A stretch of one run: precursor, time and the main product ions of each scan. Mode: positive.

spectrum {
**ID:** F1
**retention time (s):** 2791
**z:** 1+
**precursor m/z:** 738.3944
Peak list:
229.2723 ... 4
361.3777 ... 3
378.3090 ... 7
532.3961 ... 4
548.2657 ... 100
549.3787 ... 4
597.4812 ... 15
682.3730 ... 10
720.6882 ... 9
}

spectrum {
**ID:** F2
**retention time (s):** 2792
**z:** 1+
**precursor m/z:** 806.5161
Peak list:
152.0080 ... 6
184.0749 ... 13
219.1762 ... 4
241.1585 ... 4
370.1770 ... 19
588.3461 ... 14
806.5145 ... 100
}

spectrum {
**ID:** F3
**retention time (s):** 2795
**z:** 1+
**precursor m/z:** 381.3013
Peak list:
253.2115 ... 6
291.3150 ... 4
309.2443 ... 26
327.3750 ... 5
337.3214 ... 2
345.3383 ... 8
353.3301 ... 3
363.3419 ... 100
}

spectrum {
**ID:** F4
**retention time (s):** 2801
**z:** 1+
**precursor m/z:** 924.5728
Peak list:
643.4948 ... 46
654.7188 ... 49
668.4159 ... 50
684.7881 ... 35
706.4761 ... 74
806.5759 ... 42
835.9353 ... 59
864.6714 ... 35
866.8806 ... 39
874.5731 ... 48
888.3850 ... 72
894.2706 ... 54
906.8127 ... 64
915.3632 ... 100
}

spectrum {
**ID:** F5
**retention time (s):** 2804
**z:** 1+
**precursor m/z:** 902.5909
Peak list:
229.2780 ... 6
382.0060 ... 5
555.6525 ... 6
574.5402 ... 7
601.6951 ... 9
603.5555 ... 100
604.3616 ... 8
619.4094 ... 5
629.5234 ... 5
697.5322 ... 9
782.7544 ... 6
824.5585 ... 5
884.8485 ... 6
885.7172 ... 20
}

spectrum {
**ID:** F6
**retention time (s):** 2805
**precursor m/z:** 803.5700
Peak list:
203.2014 ... 8
204.1926 ... 5
219.1341 ... 100
220.1577 ... 81
221.2081 ... 20
561.4573 ... 5
562.3711 ... 3
673.3605 ... 3
729.5219 ... 7
730.5000 ... 9
745.6967 ... 3
784.9624 ... 7
785.9872 ... 18
786.6964 ... 49
}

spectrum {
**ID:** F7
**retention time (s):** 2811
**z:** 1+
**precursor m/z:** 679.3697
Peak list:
184.2147 ... 73
229.1967 ... 19
292.2248 ... 19
309.0067 ... 28
375.3918 ... 19
399.4474 ... 47
409.2170 ... 20
441.3621 ... 24
490.1906 ... 44
501.5289 ... 44
508.3767 ... 48
607.5635 ... 43
619.7941 ... 24
662.8240 ... 100
}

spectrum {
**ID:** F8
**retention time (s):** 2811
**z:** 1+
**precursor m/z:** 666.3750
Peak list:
215.1448 ... 3
223.0540 ... 3
271.2082 ... 7
279.1169 ... 9
335.1803 ... 10
433.1578 ... 4
453.1274 ... 6
509.1899 ... 38
565.2530 ... 17
621.3160 ... 100
}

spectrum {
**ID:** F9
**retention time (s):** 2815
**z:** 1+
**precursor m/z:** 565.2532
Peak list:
215.1248 ... 4
241.1176 ... 3
271.1518 ... 10
279.0174 ... 7
281.2811 ... 2
309.3534 ... 3
335.1069 ... 17
453.1028 ... 6
509.1830 ... 100
}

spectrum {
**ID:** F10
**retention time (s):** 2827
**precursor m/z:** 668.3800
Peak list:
272.2118 ... 4
279.1167 ... 6
280.1202 ... 5
311.2975 ... 5
336.1839 ... 4
434.1612 ... 5
435.1639 ... 4
454.1294 ... 6
455.1323 ... 6
510.1931 ... 17
511.1958 ... 28
567.2591 ... 9
622.3193 ... 12
623.3224 ... 100
}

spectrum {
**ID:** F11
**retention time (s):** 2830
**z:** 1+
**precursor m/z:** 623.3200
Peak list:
147.1181 ... 2
148.1214 ... 1
189.1653 ... 1
244.9998 ... 2
295.1127 ... 1
296.1151 ... 1
377.0955 ... 2
378.0984 ... 2
379.1003 ... 1
433.1581 ... 11
434.1611 ... 19
435.1640 ... 9
566.2543 ... 1
623.3231 ... 100
}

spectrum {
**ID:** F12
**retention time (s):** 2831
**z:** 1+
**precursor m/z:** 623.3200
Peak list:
272.1848 ... 9
336.2070 ... 9
377.0916 ... 10
378.1131 ... 11
417.1413 ... 45
433.1447 ... 61
434.1406 ... 100
435.1851 ... 27
454.1472 ... 8
509.2193 ... 8
510.2176 ... 30
511.1761 ... 32
566.3209 ... 38
567.2759 ... 83
}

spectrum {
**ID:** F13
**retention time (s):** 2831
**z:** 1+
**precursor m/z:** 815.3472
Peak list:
116.9689 ... 28
184.0748 ... 24
195.0377 ... 100
219.1768 ... 4
}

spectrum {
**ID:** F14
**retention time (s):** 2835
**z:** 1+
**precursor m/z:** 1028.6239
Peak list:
444.8605 ... 46
532.0225 ... 39
633.0385 ... 52
644.4308 ... 57
666.5430 ... 41
675.1813 ... 57
714.0215 ... 35
734.4579 ... 51
813.7069 ... 42
834.7897 ... 51
865.9652 ... 64
876.5433 ... 34
878.7101 ... 47
897.9055 ... 100
}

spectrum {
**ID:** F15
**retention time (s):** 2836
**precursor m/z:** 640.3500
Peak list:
117.0557 ... 8
311.2970 ... 17
312.3025 ... 21
313.3039 ... 7
332.1355 ... 10
387.1935 ... 9
388.2019 ... 19
433.1602 ... 15
434.1593 ... 22
527.1908 ... 7
528.1934 ... 9
583.2539 ... 24
584.2571 ... 100
600.8781 ... 6
}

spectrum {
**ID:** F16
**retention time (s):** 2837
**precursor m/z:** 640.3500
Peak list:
311.2376 ... 9
312.2860 ... 7
313.3088 ... 4
387.2939 ... 5
433.1992 ... 12
434.2936 ... 11
542.1204 ... 4
577.4867 ... 6
583.3136 ... 14
584.2540 ... 64
595.3350 ... 5
605.3823 ... 9
622.4347 ... 14
623.3068 ... 100
}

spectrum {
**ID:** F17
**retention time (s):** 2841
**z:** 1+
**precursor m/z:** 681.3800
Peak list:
311.2883 ... 4
387.3205 ... 3
397.3394 ... 12
537.9556 ... 4
607.2126 ... 5
616.3915 ... 4
621.5342 ... 14
622.3917 ... 100
623.2353 ... 3
625.4791 ... 4
639.9907 ... 4
652.9799 ... 3
672.3776 ... 6
673.2068 ... 12
}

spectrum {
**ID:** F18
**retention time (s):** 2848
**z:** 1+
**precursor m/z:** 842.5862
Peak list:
233.1991 ... 20
482.1254 ... 21
557.3652 ... 21
606.3409 ... 26
615.5370 ... 21
644.1379 ... 26
688.7803 ... 25
693.1664 ... 20
702.5873 ... 22
782.5677 ... 26
806.8119 ... 21
824.7045 ... 52
825.6844 ... 35
842.5767 ... 100
}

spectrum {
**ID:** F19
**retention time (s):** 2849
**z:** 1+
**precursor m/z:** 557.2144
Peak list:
183.1081 ... 10
340.0014 ... 11
494.4572 ... 3
501.3815 ... 3
522.6118 ... 3
538.1347 ... 4
539.5244 ... 15
540.3047 ... 100
}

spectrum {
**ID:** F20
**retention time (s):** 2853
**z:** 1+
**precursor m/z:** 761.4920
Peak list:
184.0669 ... 18
185.0352 ... 5
203.1358 ... 8
219.1502 ... 100
464.3265 ... 3
520.2432 ... 4
576.0927 ... 5
632.3887 ... 8
660.5426 ... 2
687.2117 ... 2
688.3707 ... 16
744.3479 ... 27
}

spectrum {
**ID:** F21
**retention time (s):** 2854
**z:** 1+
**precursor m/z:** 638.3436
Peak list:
150.0338 ... 2
204.0800 ... 2
208.9087 ... 3
214.1375 ... 2
393.0892 ... 10
394.0935 ... 8
447.5134 ... 2
450.4331 ... 2
525.1826 ... 10
526.1876 ... 30
581.2460 ... 15
582.2510 ... 100
621.2900 ... 2
}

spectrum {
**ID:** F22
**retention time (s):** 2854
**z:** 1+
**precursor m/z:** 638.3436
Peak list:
581.2412 ... 11
582.2641 ... 74
583.1358 ... 4
621.2576 ... 100
622.0244 ... 4
}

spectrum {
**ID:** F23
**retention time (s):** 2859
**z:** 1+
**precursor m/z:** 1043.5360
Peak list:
597.4379 ... 2
764.4396 ... 3
802.2437 ... 42
858.2531 ... 100
913.9335 ... 21
914.5374 ... 49
922.2560 ... 3
958.3959 ... 3
}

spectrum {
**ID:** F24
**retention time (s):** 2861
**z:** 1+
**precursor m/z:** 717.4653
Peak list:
191.0878 ... 7
410.2625 ... 2
532.2945 ... 8
576.4893 ... 4
588.1422 ... 5
644.4327 ... 31
661.3136 ... 4
699.8217 ... 26
700.4567 ... 100
}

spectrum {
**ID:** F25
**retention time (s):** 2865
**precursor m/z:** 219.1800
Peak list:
109.1361 ... 26
121.1630 ... 21
124.9980 ... 9
135.1606 ... 44
137.0750 ... 13
140.9881 ... 100
149.0546 ... 86
151.0852 ... 9
164.0897 ... 7
175.1371 ... 14
177.1385 ... 17
191.1760 ... 8
201.0416 ... 46
203.2095 ... 31
}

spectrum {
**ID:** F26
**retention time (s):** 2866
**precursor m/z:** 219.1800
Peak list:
123.1316 ... 13
135.1458 ... 19
137.1028 ... 11
141.0582 ... 100
145.1769 ... 8
149.1730 ... 32
151.1649 ... 10
161.0569 ... 9
163.1871 ... 47
187.0526 ... 10
191.0432 ... 13
201.2343 ... 47
203.1931 ... 10
204.2580 ... 6
}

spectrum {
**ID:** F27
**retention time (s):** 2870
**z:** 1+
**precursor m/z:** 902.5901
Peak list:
339.8510 ... 14
371.0924 ... 11
603.5656 ... 100
639.4821 ... 10
683.3623 ... 9
686.3794 ... 11
762.8975 ... 13
789.9921 ... 20
841.8831 ... 14
842.7103 ... 21
867.6281 ... 10
870.4585 ... 18
885.1360 ... 18
885.7728 ... 30
}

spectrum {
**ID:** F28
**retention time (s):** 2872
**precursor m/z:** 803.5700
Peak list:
182.1720 ... 3
203.1338 ... 7
219.0999 ... 100
220.1169 ... 69
221.0952 ... 19
413.3037 ... 7
562.2820 ... 3
618.5216 ... 4
697.2598 ... 3
729.6001 ... 8
730.5978 ... 11
784.6718 ... 4
785.6935 ... 11
786.5266 ... 41
}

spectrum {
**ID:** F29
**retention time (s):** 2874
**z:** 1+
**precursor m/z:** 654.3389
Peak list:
117.0110 ... 41
311.2969 ... 100
331.0895 ... 9
353.1918 ... 11
354.1935 ... 8
359.0323 ... 17
361.1001 ... 15
362.1027 ... 14
388.1563 ... 12
417.1621 ... 37
418.1657 ... 46
581.2450 ... 10
598.2285 ... 9
624.3322 ... 21
}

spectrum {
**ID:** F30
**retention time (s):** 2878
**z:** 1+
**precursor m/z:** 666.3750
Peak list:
215.1450 ... 3
223.0537 ... 3
271.2080 ... 7
279.1169 ... 9
335.1801 ... 11
433.1580 ... 4
453.1269 ... 7
509.1898 ... 39
565.2529 ... 15
621.3157 ... 100
}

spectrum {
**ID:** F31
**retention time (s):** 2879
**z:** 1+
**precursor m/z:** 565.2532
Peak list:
215.1324 ... 3
241.1681 ... 3
271.1845 ... 11
279.1332 ... 5
335.1749 ... 15
453.1055 ... 7
509.2157 ... 100
510.1582 ... 2
}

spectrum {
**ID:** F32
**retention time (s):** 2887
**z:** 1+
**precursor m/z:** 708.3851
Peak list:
184.0652 ... 3
607.4272 ... 4
621.2983 ... 100
663.4227 ... 56
664.2882 ... 2
667.2654 ... 13
}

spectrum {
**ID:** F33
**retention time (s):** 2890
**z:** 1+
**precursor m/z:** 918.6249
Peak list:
283.3371 ... 69
287.3588 ... 39
399.3053 ... 84
443.4124 ... 81
572.3496 ... 25
581.3326 ... 26
621.3788 ... 66
636.4927 ... 41
637.3811 ... 100
833.6372 ... 64
834.8615 ... 24
862.5608 ... 48
884.6146 ... 32
900.4540 ... 41
}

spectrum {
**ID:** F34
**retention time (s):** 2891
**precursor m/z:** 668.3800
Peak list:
272.2118 ... 2
280.1208 ... 2
335.1797 ... 3
336.1836 ... 4
337.1860 ... 3
510.1934 ... 9
511.1954 ... 15
566.2565 ... 5
567.2588 ... 16
622.3194 ... 11
623.3225 ... 100
}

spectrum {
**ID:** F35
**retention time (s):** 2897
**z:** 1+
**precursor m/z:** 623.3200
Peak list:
147.1181 ... 3
148.1215 ... 2
190.1685 ... 1
244.9997 ... 3
295.1120 ... 1
296.1152 ... 1
321.0300 ... 1
377.0949 ... 2
378.0977 ... 3
379.1002 ... 1
433.1578 ... 12
434.1609 ... 22
435.1636 ... 11
623.3227 ... 100
}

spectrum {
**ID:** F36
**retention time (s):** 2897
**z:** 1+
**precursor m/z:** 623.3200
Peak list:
352.1591 ... 5
377.0918 ... 6
378.1006 ... 7
417.1716 ... 24
433.1595 ... 42
434.1615 ... 67
435.1539 ... 17
454.1489 ... 6
509.2537 ... 5
510.2389 ... 16
511.2300 ... 13
566.3009 ... 20
567.3080 ... 31
623.3115 ... 100
}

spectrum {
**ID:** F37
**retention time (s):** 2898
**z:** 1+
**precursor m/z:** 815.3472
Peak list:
116.9691 ... 30
184.0750 ... 30
185.0791 ... 3
195.0379 ... 100
219.1767 ... 5
}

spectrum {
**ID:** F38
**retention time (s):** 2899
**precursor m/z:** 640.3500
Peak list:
110.1427 ... 6
133.0871 ... 42
177.1140 ... 9
331.1337 ... 8
387.1989 ... 10
388.2000 ... 12
429.3130 ... 6
433.1553 ... 13
434.1594 ... 27
527.1917 ... 8
528.1995 ... 13
530.2194 ... 8
583.2539 ... 34
584.2569 ... 100
}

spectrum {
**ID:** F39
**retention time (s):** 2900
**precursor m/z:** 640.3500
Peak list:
353.3645 ... 3
433.2319 ... 3
434.2255 ... 9
529.5326 ... 2
530.3395 ... 3
577.4705 ... 5
582.1895 ... 3
583.3245 ... 10
584.3373 ... 37
595.3110 ... 2
605.7086 ... 3
622.3710 ... 4
623.4178 ... 100
624.7273 ... 3
}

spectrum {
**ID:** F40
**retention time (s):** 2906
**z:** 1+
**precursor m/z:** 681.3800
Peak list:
195.0313 ... 8
404.9534 ... 3
475.2977 ... 6
586.3574 ... 4
621.4331 ... 24
622.2946 ... 100
623.0643 ... 5
625.4207 ... 3
628.3333 ... 7
637.5590 ... 4
639.3919 ... 7
645.5134 ... 4
663.6752 ... 6
672.3848 ... 6
}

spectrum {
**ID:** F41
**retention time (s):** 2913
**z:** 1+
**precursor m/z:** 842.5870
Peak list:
473.9339 ... 54
624.3676 ... 84
630.1271 ... 53
701.8865 ... 57
742.5266 ... 51
757.5929 ... 68
768.5021 ... 58
786.7306 ... 58
806.6536 ... 79
808.5864 ... 69
824.6743 ... 100
825.8883 ... 89
833.1490 ... 59
834.3660 ... 71
}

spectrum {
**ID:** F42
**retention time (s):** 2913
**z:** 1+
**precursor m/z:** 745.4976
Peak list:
117.0920 ... 18
184.0748 ... 100
185.0798 ... 8
191.1451 ... 11
219.1761 ... 79
382.0387 ... 7
509.1852 ... 10
603.2766 ... 16
604.5427 ... 9
610.6173 ... 7
633.2918 ... 14
659.3483 ... 15
677.3041 ... 17
689.3588 ... 26
}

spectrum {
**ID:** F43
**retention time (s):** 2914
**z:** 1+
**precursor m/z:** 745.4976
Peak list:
203.0869 ... 4
219.1066 ... 100
604.6466 ... 9
616.3645 ... 2
671.7720 ... 3
672.3953 ... 9
689.3383 ... 7
726.9424 ... 3
727.8215 ... 12
728.4500 ... 32
}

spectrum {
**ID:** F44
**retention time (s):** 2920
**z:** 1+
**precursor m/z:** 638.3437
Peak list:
135.1795 ... 3
337.0264 ... 4
364.9705 ... 2
393.0881 ... 7
394.0995 ... 4
398.6631 ... 3
434.4390 ... 3
509.1689 ... 6
525.1866 ... 7
526.1882 ... 25
549.7856 ... 3
565.2470 ... 3
581.2453 ... 14
582.2516 ... 100
}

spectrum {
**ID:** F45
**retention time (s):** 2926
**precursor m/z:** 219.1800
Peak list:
99.0412 ... 5
135.1430 ... 16
137.0511 ... 11
140.9811 ... 100
141.9229 ... 17
145.1748 ... 8
153.1457 ... 10
163.2126 ... 32
173.9599 ... 6
177.2194 ... 4
201.1240 ... 43
203.1313 ... 41
}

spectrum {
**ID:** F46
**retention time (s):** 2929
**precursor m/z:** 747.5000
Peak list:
184.0696 ... 13
203.1943 ... 11
204.1467 ... 5
219.1025 ... 91
220.1175 ... 100
221.1259 ... 23
506.3811 ... 4
562.4032 ... 4
606.6880 ... 20
618.3777 ... 5
673.4843 ... 10
674.4066 ... 21
689.5729 ... 6
730.3059 ... 83
}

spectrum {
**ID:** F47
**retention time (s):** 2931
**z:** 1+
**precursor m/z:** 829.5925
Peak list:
203.1423 ... 13
219.1947 ... 100
372.0294 ... 4
507.3611 ... 5
612.4668 ... 4
728.4102 ... 4
768.7720 ... 3
770.5190 ... 5
771.5538 ... 4
784.5763 ... 5
794.3363 ... 4
811.8625 ... 5
812.5643 ... 4
820.8019 ... 3
}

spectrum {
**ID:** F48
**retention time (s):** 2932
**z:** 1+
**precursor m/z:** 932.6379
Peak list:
311.3117 ... 51
312.3245 ... 87
621.4778 ... 88
634.5190 ... 73
661.9171 ... 82
676.3485 ... 51
818.4640 ... 44
859.5367 ... 50
878.7175 ... 53
887.4865 ... 100
896.7195 ... 57
897.8184 ... 85
904.7184 ... 50
915.3717 ... 60
}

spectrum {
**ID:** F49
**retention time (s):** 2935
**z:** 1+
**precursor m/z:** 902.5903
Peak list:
353.2870 ... 9
603.5804 ... 100
621.2922 ... 6
639.5668 ... 10
647.2872 ... 9
668.0566 ... 7
684.1736 ... 14
688.5806 ... 19
793.3861 ... 7
846.4004 ... 8
860.5996 ... 9
877.9587 ... 12
884.4985 ... 8
885.8392 ... 35
}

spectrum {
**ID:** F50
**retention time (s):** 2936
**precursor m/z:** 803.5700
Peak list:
182.2326 ... 2
203.1301 ... 8
204.1332 ... 6
219.1071 ... 100
220.1162 ... 77
221.0939 ... 20
673.2474 ... 3
729.4969 ... 5
730.5667 ... 15
784.0779 ... 2
785.2749 ... 10
786.4602 ... 59
}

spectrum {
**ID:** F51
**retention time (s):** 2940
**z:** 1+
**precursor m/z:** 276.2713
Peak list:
145.1681 ... 5
150.1258 ... 7
159.2028 ... 5
161.1700 ... 10
162.0880 ... 6
163.1208 ... 3
164.1406 ... 4
170.0100 ... 4
173.1783 ... 3
192.2293 ... 8
232.0815 ... 3
235.2219 ... 2
248.7497 ... 8
259.3174 ... 100
}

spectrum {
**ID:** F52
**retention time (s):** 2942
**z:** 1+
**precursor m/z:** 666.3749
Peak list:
215.1450 ... 3
223.0536 ... 4
271.2080 ... 6
279.1168 ... 8
335.1801 ... 12
433.1582 ... 5
453.1273 ... 7
509.1897 ... 38
565.2532 ... 16
621.3157 ... 100
}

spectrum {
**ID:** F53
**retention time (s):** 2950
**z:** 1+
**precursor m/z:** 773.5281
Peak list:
129.1601 ... 4
163.1120 ... 5
184.0749 ... 100
185.0778 ... 12
217.9072 ... 5
219.1762 ... 67
239.2142 ... 4
325.3247 ... 18
344.7686 ... 4
403.3533 ... 4
445.7734 ... 5
470.1143 ... 4
589.1048 ... 5
635.8515 ... 5
}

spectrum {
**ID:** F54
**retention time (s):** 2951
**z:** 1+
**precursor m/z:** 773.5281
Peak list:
184.0566 ... 11
219.0826 ... 100
325.2015 ... 14
425.8554 ... 8
467.2392 ... 7
632.7976 ... 17
713.6073 ... 7
715.5432 ... 15
721.7797 ... 9
729.8783 ... 7
741.3945 ... 16
754.6484 ... 15
755.5974 ... 19
756.5950 ... 40
}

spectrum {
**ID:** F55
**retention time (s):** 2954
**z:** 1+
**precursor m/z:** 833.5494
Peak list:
107.0502 ... 3
115.0761 ... 2
117.0919 ... 4
163.1130 ... 32
184.0749 ... 27
219.1761 ... 100
344.1632 ... 3
362.1738 ... 17
369.1862 ... 3
370.1890 ... 3
380.1850 ... 4
468.2184 ... 5
524.2773 ... 4
}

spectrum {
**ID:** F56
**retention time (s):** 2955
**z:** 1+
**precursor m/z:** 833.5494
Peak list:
219.1304 ... 8
486.2684 ... 4
524.2042 ... 2
542.3997 ... 7
592.2374 ... 4
648.3446 ... 15
686.4233 ... 21
703.4628 ... 6
704.4360 ... 100
742.3881 ... 11
759.8129 ... 5
760.4661 ... 18
798.5602 ... 4
}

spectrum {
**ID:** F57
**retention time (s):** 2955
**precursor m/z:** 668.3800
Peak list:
272.2116 ... 2
279.1169 ... 2
335.1801 ... 3
336.1834 ... 5
337.1865 ... 3
510.1933 ... 9
511.1951 ... 14
566.2564 ... 5
567.2591 ... 16
622.3188 ... 12
623.3224 ... 100
}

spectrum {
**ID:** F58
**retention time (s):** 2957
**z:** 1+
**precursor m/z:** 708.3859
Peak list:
184.0748 ... 100
185.0784 ... 20
186.0803 ... 11
223.0528 ... 8
271.2068 ... 8
433.1560 ... 14
439.2127 ... 6
453.1259 ... 9
495.2708 ... 63
509.1887 ... 28
551.3313 ... 31
607.3950 ... 8
621.3149 ... 54
667.2501 ... 7
}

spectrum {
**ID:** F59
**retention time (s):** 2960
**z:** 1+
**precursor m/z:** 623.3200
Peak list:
147.1181 ... 3
148.1216 ... 2
189.1658 ... 1
244.9998 ... 3
295.1126 ... 1
296.1159 ... 1
321.0317 ... 1
377.0953 ... 2
378.0979 ... 2
379.1022 ... 1
433.1584 ... 11
434.1614 ... 20
435.1639 ... 10
623.3233 ... 100
}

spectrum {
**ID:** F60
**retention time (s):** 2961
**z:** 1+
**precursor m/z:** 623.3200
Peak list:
272.1979 ... 7
336.2014 ... 7
352.1868 ... 7
361.1289 ... 7
377.1459 ... 9
378.1063 ... 11
417.1772 ... 45
433.1719 ... 61
434.1857 ... 100
435.1998 ... 26
510.2519 ... 26
511.2266 ... 29
566.3428 ... 39
567.3143 ... 67
}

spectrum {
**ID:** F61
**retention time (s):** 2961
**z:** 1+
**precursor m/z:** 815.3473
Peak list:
116.9690 ... 30
184.0748 ... 26
185.0786 ... 3
195.0377 ... 100
219.1763 ... 2
}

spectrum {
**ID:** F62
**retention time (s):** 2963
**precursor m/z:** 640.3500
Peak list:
219.1984 ... 17
220.2045 ... 9
387.2314 ... 7
388.2219 ... 10
409.8958 ... 4
433.1888 ... 30
434.1837 ... 33
566.2840 ... 5
567.4122 ... 4
583.3768 ... 18
584.2946 ... 62
585.6530 ... 6
622.3061 ... 17
623.3738 ... 100
}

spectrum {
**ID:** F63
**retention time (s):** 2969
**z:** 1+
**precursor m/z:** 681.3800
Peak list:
227.1843 ... 3
387.4746 ... 3
397.2085 ... 23
493.5031 ... 4
596.2669 ... 4
616.1929 ... 4
621.3247 ... 9
622.4266 ... 100
625.2666 ... 6
628.2433 ... 8
637.4163 ... 4
646.2792 ... 5
663.3593 ... 9
664.4728 ... 10
}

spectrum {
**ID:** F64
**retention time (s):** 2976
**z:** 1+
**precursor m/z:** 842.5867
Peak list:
411.9014 ... 35
415.7662 ... 29
441.3177 ... 52
635.7034 ... 34
643.3676 ... 27
758.0006 ... 26
783.4937 ... 88
784.5203 ... 28
787.3143 ... 28
798.2307 ... 35
807.8529 ... 65
824.0734 ... 53
824.8027 ... 100
825.6338 ... 72
}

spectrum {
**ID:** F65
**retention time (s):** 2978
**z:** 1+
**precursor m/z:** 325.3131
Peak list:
95.0865 ... 49
97.1022 ... 38
109.1022 ... 43
111.1179 ... 15
123.1179 ... 26
125.1340 ... 6
137.1337 ... 14
151.1495 ... 9
235.2442 ... 9
253.2556 ... 13
257.2500 ... 16
271.2659 ... 47
307.3023 ... 5
325.3110 ... 100
}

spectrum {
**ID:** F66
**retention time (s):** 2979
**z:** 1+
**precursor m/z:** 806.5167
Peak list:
125.0009 ... 2
152.0081 ... 61
184.0751 ... 39
219.1764 ... 46
241.1587 ... 39
370.1774 ... 95
588.3468 ... 36
806.5153 ... 100
}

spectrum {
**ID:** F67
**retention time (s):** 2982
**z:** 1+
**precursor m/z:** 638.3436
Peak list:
128.9710 ... 5
150.0904 ... 4
169.8293 ... 3
223.2416 ... 3
337.0252 ... 5
393.0910 ... 8
394.0936 ... 7
402.2950 ... 4
509.1685 ... 6
525.1823 ... 10
526.1878 ... 27
581.2495 ... 16
582.2510 ... 100
621.3049 ... 5
}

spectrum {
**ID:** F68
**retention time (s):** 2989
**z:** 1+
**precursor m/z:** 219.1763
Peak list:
123.0834 ... 4
135.1670 ... 13
141.0942 ... 17
161.0573 ... 5
163.1425 ... 100
177.1022 ... 17
201.2379 ... 15
203.1424 ... 19
}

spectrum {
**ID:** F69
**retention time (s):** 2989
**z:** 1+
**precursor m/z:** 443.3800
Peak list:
135.1176 ... 2
179.1567 ... 2
311.0851 ... 5
367.1477 ... 4
387.1182 ... 100
388.1217 ... 21
425.3804 ... 3
}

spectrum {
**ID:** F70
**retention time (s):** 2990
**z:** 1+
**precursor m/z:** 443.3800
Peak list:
219.2095 ... 6
314.1351 ... 15
335.2785 ... 18
353.4347 ... 10
365.3936 ... 4
369.3997 ... 8
370.2645 ... 14
371.3140 ... 17
373.2014 ... 4
387.2399 ... 66
388.2823 ... 17
407.4926 ... 12
425.4029 ... 100
426.3621 ... 11
}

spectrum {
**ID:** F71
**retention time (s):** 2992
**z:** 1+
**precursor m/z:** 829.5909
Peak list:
203.2017 ... 4
219.0726 ... 100
517.3911 ... 4
643.4493 ... 5
644.5872 ... 8
767.9756 ... 5
769.5681 ... 4
770.4611 ... 6
771.4723 ... 8
773.4597 ... 11
784.4908 ... 4
811.5526 ... 16
812.6211 ... 11
819.4067 ... 4
}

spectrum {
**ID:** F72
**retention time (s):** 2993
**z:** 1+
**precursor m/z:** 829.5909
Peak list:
203.1773 ... 9
219.0593 ... 100
504.4748 ... 4
525.3514 ... 4
573.4900 ... 5
623.6016 ... 5
643.4167 ... 4
644.5201 ... 6
723.5610 ... 4
770.5403 ... 8
771.6672 ... 13
794.3925 ... 8
811.7338 ... 17
812.6888 ... 4
}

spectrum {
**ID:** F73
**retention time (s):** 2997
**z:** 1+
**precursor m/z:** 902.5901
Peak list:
339.3309 ... 82
551.5239 ... 12
601.7274 ... 16
603.6505 ... 76
612.5747 ... 12
621.5295 ... 20
629.7589 ... 15
632.3563 ... 12
647.6213 ... 20
665.5452 ... 16
760.3719 ... 13
817.5034 ... 31
843.6384 ... 11
885.8416 ... 100
}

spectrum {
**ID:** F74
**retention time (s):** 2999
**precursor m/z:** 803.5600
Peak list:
182.2104 ... 3
203.1792 ... 8
204.1250 ... 4
219.1584 ... 100
220.1834 ... 78
221.1428 ... 17
505.5354 ... 3
561.4564 ... 3
562.3550 ... 3
729.5469 ... 3
730.5658 ... 11
743.4944 ... 3
785.6805 ... 15
786.5568 ... 52
}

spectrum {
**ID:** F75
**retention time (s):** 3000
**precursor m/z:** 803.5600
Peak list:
203.0981 ... 7
204.1314 ... 5
219.1261 ... 100
220.0992 ... 73
221.0781 ... 18
506.2498 ... 3
561.2666 ... 3
562.2610 ... 3
618.4108 ... 3
729.4611 ... 5
730.4481 ... 14
747.5731 ... 2
785.2378 ... 16
786.4442 ... 54
}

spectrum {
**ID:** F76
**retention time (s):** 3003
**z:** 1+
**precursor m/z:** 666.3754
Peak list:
215.1447 ... 2
223.0537 ... 3
271.2078 ... 7
279.1167 ... 9
335.1800 ... 10
433.1577 ... 4
453.1265 ... 6
509.1897 ... 39
565.2527 ... 16
621.3156 ... 100
}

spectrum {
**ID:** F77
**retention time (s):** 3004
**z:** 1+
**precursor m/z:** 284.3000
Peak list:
116.0893 ... 4
152.1751 ... 4
152.9762 ... 4
155.1563 ... 4
158.1237 ... 11
200.2391 ... 7
213.1955 ... 5
214.1647 ... 5
228.2296 ... 9
247.2822 ... 7
248.3008 ... 12
249.3121 ... 72
266.3129 ... 22
267.2772 ... 100
}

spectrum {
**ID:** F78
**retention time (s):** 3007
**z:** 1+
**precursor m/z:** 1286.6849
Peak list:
596.6241 ... 12
667.3804 ... 43
683.3623 ... 100
845.4824 ... 11
917.8350 ... 11
921.6285 ... 23
1003.8920 ... 25
1030.7605 ... 33
1098.7313 ... 23
1150.7603 ... 18
1201.4956 ... 9
1202.1578 ... 14
1230.5830 ... 22
1244.5736 ... 11
}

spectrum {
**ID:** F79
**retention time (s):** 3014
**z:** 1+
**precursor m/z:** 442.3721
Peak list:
253.1819 ... 6
257.2484 ... 12
311.8532 ... 13
313.1260 ... 93
353.3863 ... 10
367.4515 ... 20
368.7886 ... 32
369.4272 ... 91
384.0116 ... 15
387.0754 ... 30
407.3815 ... 10
414.4297 ... 10
424.4695 ... 100
425.4292 ... 51
}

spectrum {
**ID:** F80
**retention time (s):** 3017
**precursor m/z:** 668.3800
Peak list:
272.2119 ... 4
279.1171 ... 5
280.1208 ... 6
336.1837 ... 6
434.1612 ... 4
435.1637 ... 4
454.1292 ... 4
455.1330 ... 5
510.1935 ... 16
511.1958 ... 29
566.2553 ... 4
567.2593 ... 11
622.3192 ... 12
623.3232 ... 100
}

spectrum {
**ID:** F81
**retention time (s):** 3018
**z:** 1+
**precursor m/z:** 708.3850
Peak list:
184.0749 ... 100
185.0785 ... 25
186.0794 ... 13
279.9595 ... 5
335.1860 ... 5
453.1321 ... 7
495.2716 ... 17
509.1896 ... 23
551.3345 ... 39
565.2523 ... 7
607.3970 ... 27
621.3140 ... 69
663.4690 ... 7
667.2477 ... 6
}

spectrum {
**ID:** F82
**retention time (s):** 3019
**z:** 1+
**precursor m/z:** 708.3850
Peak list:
184.0720 ... 4
607.4850 ... 4
621.3145 ... 100
663.5142 ... 66
664.5583 ... 2
667.3347 ... 12
690.8478 ... 5
}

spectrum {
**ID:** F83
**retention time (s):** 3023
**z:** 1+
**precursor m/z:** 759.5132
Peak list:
177.1041 ... 5
183.9827 ... 29
184.9495 ... 7
203.1767 ... 6
219.1342 ... 100
325.3478 ... 4
504.2660 ... 4
518.3181 ... 5
574.2921 ... 5
602.2235 ... 4
685.2380 ... 3
686.4788 ... 10
703.4946 ... 4
742.3058 ... 61
}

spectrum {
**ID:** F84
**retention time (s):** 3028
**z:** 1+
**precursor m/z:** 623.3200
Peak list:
147.1184 ... 3
148.1216 ... 2
189.1657 ... 1
245.0000 ... 2
295.1127 ... 1
296.1159 ... 1
321.0312 ... 1
377.0961 ... 2
378.0979 ... 2
379.1013 ... 1
433.1584 ... 12
434.1615 ... 20
435.1642 ... 10
623.3235 ... 100
}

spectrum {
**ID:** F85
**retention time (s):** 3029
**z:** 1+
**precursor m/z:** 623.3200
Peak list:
352.2359 ... 5
377.1290 ... 7
378.1890 ... 7
417.2040 ... 25
433.1977 ... 39
434.1956 ... 62
435.1855 ... 19
454.2043 ... 5
509.2796 ... 5
510.2648 ... 16
511.2426 ... 16
566.3276 ... 21
567.3127 ... 35
623.3285 ... 100
}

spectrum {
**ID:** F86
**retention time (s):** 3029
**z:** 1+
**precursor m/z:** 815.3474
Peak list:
116.9691 ... 33
184.0750 ... 31
185.0784 ... 2
195.0378 ... 100
219.1760 ... 4
233.1553 ... 3
339.3282 ... 6
340.3323 ... 3
}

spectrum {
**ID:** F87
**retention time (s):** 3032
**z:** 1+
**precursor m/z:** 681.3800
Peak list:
397.2915 ... 3
453.3211 ... 2
475.4206 ... 2
545.3802 ... 3
565.3096 ... 2
586.3148 ... 3
621.4086 ... 19
622.3365 ... 100
623.5916 ... 6
625.3718 ... 6
646.2557 ... 6
663.0995 ... 4
663.7960 ... 12
664.5241 ... 6
}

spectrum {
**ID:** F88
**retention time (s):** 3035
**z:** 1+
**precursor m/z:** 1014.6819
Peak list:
367.2969 ... 100
377.3610 ... 42
427.5010 ... 52
444.3405 ... 54
445.2520 ... 50
694.3535 ... 53
769.6818 ... 47
824.3627 ... 52
885.5365 ... 41
890.9030 ... 41
906.8831 ... 44
965.3107 ... 49
978.6079 ... 62
997.1508 ... 50
}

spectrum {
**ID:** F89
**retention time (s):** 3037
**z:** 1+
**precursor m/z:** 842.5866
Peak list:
184.1091 ... 16
405.2552 ... 16
406.2736 ... 28
623.9243 ... 32
624.5430 ... 41
686.0425 ... 23
782.5507 ... 22
783.8778 ... 28
786.6030 ... 28
787.4937 ... 22
806.7812 ... 15
807.7137 ... 22
824.6589 ... 100
825.5345 ... 39
}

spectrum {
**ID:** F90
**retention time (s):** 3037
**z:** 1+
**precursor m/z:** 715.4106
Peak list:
547.2219 ... 18
603.2850 ... 100
659.3475 ... 82
715.4113 ... 73
}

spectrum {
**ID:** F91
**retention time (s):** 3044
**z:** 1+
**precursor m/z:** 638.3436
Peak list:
130.9994 ... 5
145.0387 ... 4
232.2005 ... 4
304.7275 ... 4
393.0935 ... 5
394.0891 ... 7
405.2388 ... 4
453.0976 ... 9
525.1785 ... 7
526.1888 ... 29
581.2509 ... 13
582.2510 ... 100
}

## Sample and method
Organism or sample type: Mus musculus
Instrument: LTQ Orbitrap Velos
Preparation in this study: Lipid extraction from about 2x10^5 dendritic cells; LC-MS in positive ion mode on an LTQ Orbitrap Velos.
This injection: material: dendritic cells; method: lipidomics, positive mode, LTQ Orbitrap Velos; treatment: mock inoculum; time: 12 h
Study: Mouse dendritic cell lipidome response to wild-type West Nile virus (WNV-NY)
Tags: omics, proteomics, West Nile virus
